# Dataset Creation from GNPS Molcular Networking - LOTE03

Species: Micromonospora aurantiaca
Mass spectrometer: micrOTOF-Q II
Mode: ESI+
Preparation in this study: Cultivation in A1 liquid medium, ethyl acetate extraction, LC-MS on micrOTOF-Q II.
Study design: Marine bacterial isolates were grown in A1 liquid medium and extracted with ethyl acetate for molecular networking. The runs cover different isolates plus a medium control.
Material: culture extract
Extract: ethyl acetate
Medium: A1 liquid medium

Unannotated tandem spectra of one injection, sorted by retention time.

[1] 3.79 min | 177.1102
[91.0487,33], [92.0465,51], [92.8984,4], [93.0566,37]
[93.9842,7], [94.0662,45], [95.0317,10], [100.0881,11]
[102.8856,5], [103.0597,48], [103.9808,6], [104.0661,17]
[105.0765,38], [106.0742,12], [107.0584,21], [108.0847,14]
[108.9786,7], [109.0671,9], [116.9690,6], [121.0763,100]
[122.0859,25], [125.0447,12], [127.0403,4], [130.0656,14]
[131.0600,9], [132.0466,13], [136.0825,12]

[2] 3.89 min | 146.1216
[96.0067,19], [99.0008,20], [100.0499,17], [112.0213,100]
[113.0443,38], [114.0212,37], [115.0127,28], [126.0548,15]

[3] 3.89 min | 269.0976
[92.0514,24], [93.0510,23], [98.0571,22], [99.0251,24]
[100.0757,47], [101.0751,40], [101.9767,4], [102.9190,6]
[104.0427,26], [105.0820,31], [108.0673,22], [109.0420,24]
[110.0550,22], [112.8648,4], [116.0755,12], [118.1431,11]
[120.0510,5], [120.9612,10], [124.0757,100], [136.0585,26]
[169.0621,22], [193.0777,18], [227.1518,22], [267.1301,58]

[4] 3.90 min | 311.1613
[91.0540,4], [100.0726,24], [103.0511,7], [107.0742,4]
[109.0656,4], [113.0298,5], [119.0404,7], [120.0722,11]
[121.0362,4], [121.0873,3], [122.0747,9], [123.0842,15]
[131.0872,3], [133.0569,4], [136.0747,4], [137.0824,4]
[247.1156,3], [254.0001,4], [262.0761,4], [265.1721,3]
[269.0072,6], [270.3197,5], [289.0745,4], [291.1387,6]
[293.1602,100], [294.1692,11], [300.0838,3], [306.1220,5]

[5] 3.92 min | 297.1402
[100.0706,12], [103.0537,9], [108.0533,9], [109.0732,8]
[110.0965,11], [111.0366,21], [117.0676,12], [119.0859,11]
[122.0678,12], [123.0811,29], [130.0701,12], [135.0634,9]
[194.0863,12], [258.2639,10], [267.1528,7], [267.2071,8]
[271.2280,6], [278.0571,10], [278.9676,4], [281.1367,8]
[282.0934,7], [295.1362,39], [297.1444,100]

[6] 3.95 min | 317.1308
[102.0435,35], [102.1054,28], [103.0679,43], [106.0548,81]
[108.0569,26], [109.1011,32], [110.0602,41], [115.0563,30]
[118.0730,36], [120.0761,41], [123.1136,40], [127.0489,33]
[129.0513,36], [130.0765,100], [131.0599,21], [137.0630,22]
[153.0327,30], [158.1011,39], [265.9629,36], [272.1817,40]
[282.0982,27], [283.0792,21], [285.0820,21], [290.1712,35]
[299.0949,36], [302.1191,32], [315.1211,46], [315.2820,31]

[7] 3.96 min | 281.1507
[91.0589,43], [93.0286,17], [95.0386,33], [100.0772,47]
[108.0466,23], [110.0557,78], [115.0571,41], [116.0574,14]
[120.0348,22], [121.0316,66], [123.0849,36], [124.0782,29]
[130.0190,18], [136.0788,46], [137.0827,35], [149.0189,21]
[164.0956,6], [175.1548,15], [261.0970,31], [262.0256,38]
[262.1411,47], [265.1116,30], [266.0719,35], [277.7560,10]
[277.8475,5], [278.1580,10], [279.0995,100]

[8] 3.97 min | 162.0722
[91.0516,36], [93.0400,52], [96.0846,5], [99.0000,22]
[105.0684,100], [108.0380,18], [116.0595,29], [119.0587,25]
[120.0571,55], [120.1558,10], [122.0586,40], [135.0625,20]

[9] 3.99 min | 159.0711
[98.0031,21], [99.0070,29], [100.0798,87], [102.0441,72]
[103.0495,52], [112.0229,20], [115.0484,30], [117.0567,16]
[119.0667,24], [120.0541,13], [128.0564,42], [129.0649,27]
[130.0695,100], [131.0726,20], [132.0678,24]

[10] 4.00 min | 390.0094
[95.0201,41], [101.0573,93], [103.0568,34], [107.0493,74]
[113.0266,65], [121.0538,100], [139.0029,35], [144.0544,40]
[149.0365,31], [239.0482,31], [264.0071,29], [291.2430,52]
[299.0653,37], [309.1414,35], [320.0343,62], [321.0089,36]
[327.0015,75], [328.0131,47], [329.0800,33], [344.0751,56]
[345.1298,31], [347.0782,62], [348.1650,33], [352.1850,32]
[356.1983,30], [361.0462,32], [372.9908,35], [373.1983,30]

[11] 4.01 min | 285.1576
[96.0700,38], [97.0664,31], [99.0225,34], [100.0654,100]
[106.0666,33], [107.0501,17], [113.0300,21], [116.0615,33]
[119.0596,72], [120.0506,32], [121.0436,31], [125.0708,37]
[144.0509,36], [148.0632,33], [220.9810,28], [257.1241,32]
[267.0974,38], [268.2368,29], [269.2257,7], [270.1385,33]
[282.7892,11], [282.9214,9], [283.1311,36], [283.2116,16]

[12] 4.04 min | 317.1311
[97.0247,25], [104.1170,25], [105.0567,21], [109.0791,23]
[110.0573,28], [111.0221,20], [115.0233,22], [115.0673,16]
[118.0657,32], [125.0435,17], [130.0710,100], [132.1192,38]
[158.0597,52], [159.0674,23], [161.0335,19], [254.0870,19]
[272.1440,17], [273.0784,18], [281.2494,11], [285.1727,26]
[287.1077,24], [296.2486,18], [296.9864,11], [300.1073,28]
[301.2101,23], [302.2291,15], [304.8183,12], [308.0231,20]

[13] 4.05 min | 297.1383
[96.0661,15], [97.0207,20], [98.0890,20], [100.0775,21]
[105.0613,31], [107.0810,22], [108.0766,20], [109.0330,23]
[111.1103,21], [115.0394,10], [117.0432,13], [122.0750,56]
[123.0796,100], [124.0757,22], [129.0946,11], [136.0529,16]
[139.0987,16], [226.9994,13], [234.0949,20], [261.0442,13]
[268.0789,18], [269.1510,15], [270.0909,15], [278.0705,23]
[280.1017,21], [281.0329,18], [281.1285,14], [295.1306,21]

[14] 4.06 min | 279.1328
[91.0684,39], [93.0649,26], [94.0355,27], [95.1075,11]
[100.0737,21], [107.0510,75], [109.0699,39], [111.0533,46]
[116.0642,23], [119.0586,48], [120.0773,39], [121.0298,100]
[122.0256,18], [122.1024,18], [123.0832,27], [132.0881,37]
[136.0708,42], [148.9014,16], [149.0340,59], [219.9587,8]
[261.1051,24], [262.0578,27], [263.1400,40], [265.0266,23]
[276.9898,5], [277.1221,33]

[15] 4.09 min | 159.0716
[90.0664,4], [98.0059,10], [100.0789,20], [102.0448,49]
[103.0531,86], [103.9613,4], [104.0833,8], [105.0746,15]
[113.0405,25], [114.0962,11], [115.0912,14], [116.0525,10]
[120.0547,10], [128.0466,9], [129.0399,13], [129.9448,3]
[130.0659,100], [131.0669,8], [132.0583,12], [133.0498,11]
[141.0609,8], [142.0749,12], [146.0598,10]

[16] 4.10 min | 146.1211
[104.1016,20], [112.0173,45], [113.0283,100], [114.0368,26]
[115.0162,27], [131.0592,23]

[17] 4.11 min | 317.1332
[91.0562,12], [96.0065,13], [100.0726,13], [102.0719,9]
[104.0548,13], [107.0324,14], [115.0603,30], [117.0576,42]
[117.9972,10], [128.0957,10], [128.9459,13], [130.0742,72]
[132.0755,22], [146.1160,11], [158.0667,33], [159.0770,20]
[160.0845,28], [263.2269,15], [271.1218,12], [276.9854,9]
[277.1218,27], [283.1564,12], [290.0156,8], [298.0442,10]
[300.1075,7], [301.0721,14], [315.1385,12], [317.1357,100]

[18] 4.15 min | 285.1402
[93.0366,9], [96.0433,2], [100.0716,4], [101.0778,7]
[103.0549,20], [105.0708,6], [108.0890,5], [109.9739,2]
[110.0695,12], [112.0333,7], [113.0202,10], [120.0918,6]
[121.0450,2], [130.0683,5], [136.0161,6], [142.1083,3]
[150.9771,3], [256.2102,3], [257.1290,12], [257.7252,2]
[266.0799,4], [266.1692,2], [267.0998,3], [267.1939,3]
[268.1168,10], [282.8923,4], [283.1655,7], [285.1379,100]

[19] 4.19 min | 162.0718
[93.0380,22], [94.0443,10], [100.0627,8], [104.0543,10]
[105.0681,59], [109.0178,8], [117.0527,10], [120.0585,100]
[122.0143,3], [122.0659,3], [126.0379,7], [142.0795,8]
[144.0607,9]

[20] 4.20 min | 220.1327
[92.0250,5], [94.0404,10], [103.0457,5], [104.0478,4]
[107.0433,4], [109.0511,8], [117.0586,3], [118.0636,3]
[119.0371,60], [120.0417,7], [136.0657,100], [137.0558,22]
[148.0650,8]

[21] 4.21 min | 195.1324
[94.0730,100], [98.0628,73], [99.0959,38], [103.0475,38]
[105.0408,40], [106.0584,61], [110.0627,40], [111.0715,41]
[112.1103,38], [118.0502,20], [120.0612,35], [121.0600,42]
[122.0612,37], [123.0725,15], [124.1157,36], [124.8611,10]
[125.0735,45], [133.0826,26], [134.0682,32], [137.1029,22]
[141.1463,41], [148.0948,39], [150.0906,34]

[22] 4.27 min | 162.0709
[90.0293,4], [93.0423,46], [99.0187,4], [103.0676,4]
[104.0398,5], [105.0663,28], [107.0361,6], [116.0490,5]
[118.0407,4], [119.0764,4], [120.0550,100], [121.0630,12]
[126.0605,5], [130.0636,5], [131.0219,3], [133.0816,5]
[134.0575,4], [144.0626,4], [145.0396,6]

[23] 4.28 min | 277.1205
[91.0491,22], [96.0734,4], [97.9389,4], [99.0243,4]
[100.0714,5], [103.0527,6], [105.0242,7], [107.0506,100]
[110.1118,3], [111.0514,5], [115.0542,5], [118.0675,7]
[119.0780,9], [121.0315,18], [122.1115,4], [125.0677,3]
[136.0780,8], [146.0654,4], [149.0157,8], [150.0383,3]
[202.1824,3], [277.1227,87]

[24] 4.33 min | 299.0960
[105.0753,22], [114.0063,40], [122.9541,15], [123.0761,69]
[130.0628,44], [259.1032,20], [259.2281,44], [263.8036,8]
[267.0449,39], [267.1864,39], [270.1601,35], [273.0444,79]
[281.3491,17], [282.0984,18], [289.0299,37], [297.1458,100]

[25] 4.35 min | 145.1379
[91.0494,7], [98.0012,10], [99.0195,12], [106.0675,17]
[112.0218,76], [113.0286,100], [114.0515,10], [115.0280,18]
[123.9112,3], [126.0347,32]

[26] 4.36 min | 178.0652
[86.0549,23], [90.0241,17], [91.0546,55], [93.0483,53]
[94.0485,18], [95.0050,7], [97.0694,21], [102.0405,22]
[103.0542,100], [103.8626,12], [105.0526,88], [106.0597,17]
[108.0755,27], [115.0471,14], [118.0490,19], [119.0523,15]
[120.0505,74], [121.0714,93], [128.8852,9], [130.0660,96]
[132.1422,6], [136.0496,49], [158.8718,6], [160.9874,14]

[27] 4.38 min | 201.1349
[93.0501,26], [95.0590,23], [96.0301,34], [96.0764,22]
[97.0307,16], [99.0380,14], [102.9941,16], [103.0538,37]
[103.9906,12], [105.9275,23], [107.0448,39], [108.0757,34]
[109.0858,18], [113.0387,30], [114.1001,14], [114.9648,27]
[115.0510,100], [116.0635,23], [121.0799,29], [122.0528,4]
[143.0942,12], [169.0670,28]

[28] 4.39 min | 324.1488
[91.0473,4], [93.0535,4], [95.0523,8], [113.0759,4]
[122.0768,3], [130.0723,16], [132.0715,3], [149.0725,5]
[223.9874,3], [259.1383,4], [261.1178,3], [271.2380,3]
[272.0997,5], [273.9926,2], [275.0948,5], [279.1212,3]
[286.0834,4], [287.0728,4], [296.1502,5], [297.1698,2]
[304.1552,3], [306.1144,5], [307.0853,3], [308.1366,4]
[310.1358,5], [322.1584,5], [322.3868,2], [324.1483,100]

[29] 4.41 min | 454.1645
[101.0499,19], [108.0845,31], [113.1060,17], [114.0723,22]
[120.0460,22], [266.0743,21], [270.0251,23], [277.1046,56]
[278.1249,18], [285.1233,100], [286.1351,40], [293.0330,19]
[296.1096,22], [299.0994,25], [317.0793,23], [320.0354,19]
[333.1316,19], [353.1856,20], [370.0384,17], [396.0873,24]
[410.1032,19], [411.1123,28], [414.1939,18], [424.1740,34]
[428.3737,22], [436.2573,23], [437.1587,17], [452.1861,36]

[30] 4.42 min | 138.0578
[92.0484,28], [93.0505,100], [93.9298,10], [94.0623,88]
[95.0613,32], [103.0097,9], [108.0750,35], [109.0671,38]
[120.0436,27], [121.0173,7], [121.1018,38], [122.0669,5]
